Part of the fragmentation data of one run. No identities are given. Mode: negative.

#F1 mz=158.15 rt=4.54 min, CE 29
m/z интенсивность
158.05 100
112.91 1
139.00 1

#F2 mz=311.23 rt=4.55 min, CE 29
m/z интенсивность
293.09 100
267.17 73
294.16 16
268.28 13

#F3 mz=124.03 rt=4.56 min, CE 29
m/z интенсивность
123.79 100
61.78 76
79.68 50
90.82 21
104.86 9
59.89 6
96.85 5
92.71 5
95.88 4
80.96 3
103.85 2

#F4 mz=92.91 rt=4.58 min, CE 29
m/z интенсивность
92.86 100
91.85 11

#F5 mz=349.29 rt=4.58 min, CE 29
m/z интенсивность
331.19 100
332.27 20
313.21 12
251.04 7
287.16 7
207.08 4
305.13 3
290.02 3
288.23 2

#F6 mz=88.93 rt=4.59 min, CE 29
m/z интенсивность
88.77 100
87.91 15

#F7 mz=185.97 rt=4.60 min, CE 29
m/z интенсивность
166.91 100
168.01 48
147.98 46
146.97 40
165.96 38
123.93 31
124.87 28
91.77 26
140.91 22
90.89 19
116.01 18
92.91 17
121.80 14
146.03 14
89.82 12
122.89 11
155.04 11
149.07 11
116.83 10
186.01 10
135.03 8
141.94 6
88.82 6
114.88 6
87.76 6
72.98 6
154.09 6
133.75 5

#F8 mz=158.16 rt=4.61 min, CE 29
m/z интенсивность
157.95 100
112.92 1

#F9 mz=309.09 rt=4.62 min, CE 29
m/z интенсивность
291.21 100
170.98 8

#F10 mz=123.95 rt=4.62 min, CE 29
m/z интенсивность
123.91 100
79.64 85
61.66 79
90.63 16
104.93 14
59.66 12
96.79 7
103.88 5
91.98 4
107.04 3

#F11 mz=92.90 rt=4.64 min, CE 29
m/z интенсивность
92.77 100
60.91 1
72.07 1
61.90 1

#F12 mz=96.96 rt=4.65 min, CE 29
m/z интенсивность
96.74 100
52.75 3

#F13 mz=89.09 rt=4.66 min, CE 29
m/z интенсивность
88.76 100
70.97 1
74.92 1

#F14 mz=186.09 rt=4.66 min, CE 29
m/z интенсивность
166.85 100
167.97 55
147.99 50
146.87 43
123.93 41
165.83 35
124.98 33
186.18 28
140.95 20
122.98 18
92.83 17
115.85 16
90.95 15
154.87 14
91.76 13
145.96 13
121.93 12
139.91 10
153.90 9
116.96 8
149.01 8
141.88 7
134.74 7
135.78 7
168.91 7
88.73 7
110.08 6
72.67 5

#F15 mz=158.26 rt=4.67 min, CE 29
m/z интенсивность
158.03 100
112.71 1
114.82 1
138.98 1

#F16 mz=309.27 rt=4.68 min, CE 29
m/z интенсивность
291.22 100
211.07 11

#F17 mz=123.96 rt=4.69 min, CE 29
m/z интенсивность
61.79 100
123.82 87
79.81 40
79.07 25
90.62 10
96.83 8
59.87 7
105.04 7
104.17 4
106.59 4
80.92 3
58.90 3

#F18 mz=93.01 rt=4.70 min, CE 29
m/z интенсивность
92.69 100
73.94 1

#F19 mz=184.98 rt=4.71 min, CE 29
m/z интенсивность
167.02 100
165.96 86
185.04 71
140.86 49
147.07 46
164.89 25
90.80 22
124.96 22
122.83 22
145.91 21
92.90 21
121.76 18
148.02 17
91.94 17
123.75 13
139.87 13
152.95 12
115.87 11
171.03 11
153.91 10
88.87 10
120.78 9
144.85 9
89.89 8
104.01 7
108.80 7
133.89 7
154.94 7

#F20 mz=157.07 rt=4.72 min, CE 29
m/z интенсивность
156.94 100
112.77 1
138.98 1

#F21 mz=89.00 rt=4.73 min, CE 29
m/z интенсивность
88.79 100
70.91 1
74.90 1

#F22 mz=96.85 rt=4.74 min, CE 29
m/z интенсивность
96.81 100
52.76 3

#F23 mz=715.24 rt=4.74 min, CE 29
m/z интенсивность
671.41 100
670.62 11
307.00 3

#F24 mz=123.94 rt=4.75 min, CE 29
m/z интенсивность
123.78 100
61.74 56
79.62 51
90.82 22
104.70 12
59.79 8
94.87 2
91.92 2

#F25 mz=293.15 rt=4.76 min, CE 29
m/z интенсивность
236.11 100
221.18 37

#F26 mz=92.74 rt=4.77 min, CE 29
m/z интенсивность
92.84 100
73.00 1
60.99 1
59.93 1

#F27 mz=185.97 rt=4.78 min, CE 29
m/z интенсивность
166.98 100
147.98 48
167.96 45
146.95 44
125.02 38
166.05 37
123.85 36
91.91 27
140.97 23
90.80 18
145.81 18
115.84 15
122.81 13
148.96 12
134.79 10
121.75 10
92.88 9
116.94 9
88.90 9
141.90 8
133.87 8
164.97 7
153.84 6
89.91 6
155.05 6
139.90 5
102.91 4
103.78 4

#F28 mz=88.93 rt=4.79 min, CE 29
m/z интенсивность
88.75 100
87.91 15

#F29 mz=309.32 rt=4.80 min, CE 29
m/z интенсивность
291.22 100
292.24 12
170.99 8
227.04 7
201.08 5
273.34 4
247.16 2

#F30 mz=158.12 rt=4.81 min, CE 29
m/z интенсивность
158.10 100
112.80 2
139.12 1
114.98 1
128.91 1

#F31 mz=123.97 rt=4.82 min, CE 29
m/z интенсивность
123.89 100
61.74 54
79.72 35
90.82 14
96.77 8
59.74 5
104.99 4
110.06 1
107.89 1
102.86 1
94.98 1

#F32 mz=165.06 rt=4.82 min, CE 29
m/z интенсивность
136.95 100
148.76 92
132.85 62
120.84 59
165.08 59
146.86 58
92.72 47
100.79 40
73.73 33
135.91 32
74.81 24
101.92 20
86.81 20
99.91 18
121.98 17
102.95 13
137.85 13
133.96 13
149.90 12
117.93 11
83.91 11
131.84 10
88.87 10
75.73 10
147.87 10
91.82 10
60.76 9
146.10 8

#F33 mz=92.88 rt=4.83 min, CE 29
m/z интенсивность
92.81 100
91.98 15

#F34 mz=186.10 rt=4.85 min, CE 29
m/z интенсивность
167.00 100
167.96 59
147.94 50
146.98 48
165.93 38
124.87 37
123.74 30
140.97 22
122.88 22
115.94 21
92.81 21
121.81 21
91.94 20
90.90 17
145.87 15
154.95 14
116.95 14
89.86 14
148.90 13
169.04 8
103.79 7
88.95 7
134.96 6
142.84 6
141.89 6
156.04 6
110.87 6
114.86 5

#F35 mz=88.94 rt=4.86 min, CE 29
m/z интенсивность
88.79 100
70.91 1

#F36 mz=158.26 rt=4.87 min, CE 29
m/z интенсивность
158.06 100
114.78 3
138.99 1
112.96 1
128.84 1
111.85 1

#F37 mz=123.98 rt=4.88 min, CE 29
m/z интенсивность
123.92 100
79.72 53
61.71 53
104.70 14
90.85 13
59.90 7
80.84 6
78.49 5
96.89 5
95.05 3
107.92 1

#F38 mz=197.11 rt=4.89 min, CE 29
m/z интенсивность
179.02 100
152.90 38

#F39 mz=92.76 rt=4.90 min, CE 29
m/z интенсивность
92.72 100
92.07 17

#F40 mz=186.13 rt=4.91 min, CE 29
m/z интенсивность
166.88 100
167.90 58
146.99 46
147.87 45
124.96 43
123.95 35
91.79 30
165.81 27
115.88 24
140.93 22
90.70 19
122.96 17
92.69 16
145.87 15
122.04 14
116.89 12
148.93 9
155.02 8
168.92 7
110.58 7
89.84 7
134.96 7
140.02 7
88.98 6
142.65 6
135.92 6
165.09 6
109.32 5

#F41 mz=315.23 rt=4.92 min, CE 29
m/z интенсивность
296.17 100
297.17 42
271.28 26
294.25 24
269.62 17
251.08 12
287.37 11
252.04 9
278.21 8
172.09 8
185.93 7
187.09 7
315.24 7
260.95 6
270.43 6
169.20 6
242.97 5
254.21 5
283.14 5
299.21 5
300.72 5
257.05 5
275.12 5
185.08 4
248.69 4
284.65 4
141.10 4
160.97 4

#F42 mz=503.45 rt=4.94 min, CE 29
m/z интенсивность
359.16 100
485.30 19
360.27 18
341.39 5
486.34 4
385.30 4
160.84 4
467.25 3
197.21 3
178.91 3

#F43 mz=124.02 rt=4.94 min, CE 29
m/z интенсивность
123.79 100
61.59 34
90.74 20
79.71 19
96.80 7
104.89 6
59.58 4
106.07 2
107.87 1
106.90 1
94.86 1

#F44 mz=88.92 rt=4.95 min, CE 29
m/z интенсивность
88.75 100
58.91 1

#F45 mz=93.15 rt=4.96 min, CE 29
m/z интенсивность
92.78 100
73.93 1

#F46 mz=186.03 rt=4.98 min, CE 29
m/z интенсивность
166.81 100
167.90 52
165.82 36
147.88 35
146.86 35
123.93 29
124.88 28
115.93 21
91.88 20
92.80 17
145.97 16
122.85 16
90.86 15
121.89 14
140.98 14
135.88 12
149.00 12
134.94 10
155.02 10
116.89 9
186.04 9
153.97 8
103.91 7
114.92 6
93.85 6
88.95 6
89.73 6
139.84 6

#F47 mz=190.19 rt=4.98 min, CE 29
m/z интенсивность
190.15 100
189.18 5

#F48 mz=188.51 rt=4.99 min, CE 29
m/z интенсивность
169.09 100
124.90 59
170.04 44
168.29 44
143.88 38
144.82 36
125.80 30
141.00 29
163.05 19
171.08 12
149.21 8
110.97 7
142.03 7
150.01 6
173.97 6
184.82 5
103.16 5
126.89 4
134.81 4
95.14 4
123.93 3
117.72 3
96.92 3
158.92 2

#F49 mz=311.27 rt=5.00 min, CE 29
m/z интенсивность
293.26 100
170.99 19
294.36 16
139.05 10
211.06 7
275.40 2
201.13 2

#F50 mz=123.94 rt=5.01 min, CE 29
m/z интенсивность
123.93 100
61.71 48
79.62 39
90.84 13
104.84 10
59.80 4
91.83 4
96.78 3
108.87 1

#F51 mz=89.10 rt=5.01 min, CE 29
m/z интенсивность
88.74 100
87.79 10

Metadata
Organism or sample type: Nicotiana tabacum
Preparation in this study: Lyophilized leaf (6 mg) extracted in methanol with recovery standards on a MicroLab STAR system; split for LC and GC. LC-MS on Thermo LTQ in positive and negative ion modes.
Material: leaf
Method: LC-MS negative ion mode, Thermo LTQ
Strain: White Burley
Dataset: M-CMV infected Nicotiana tabacum
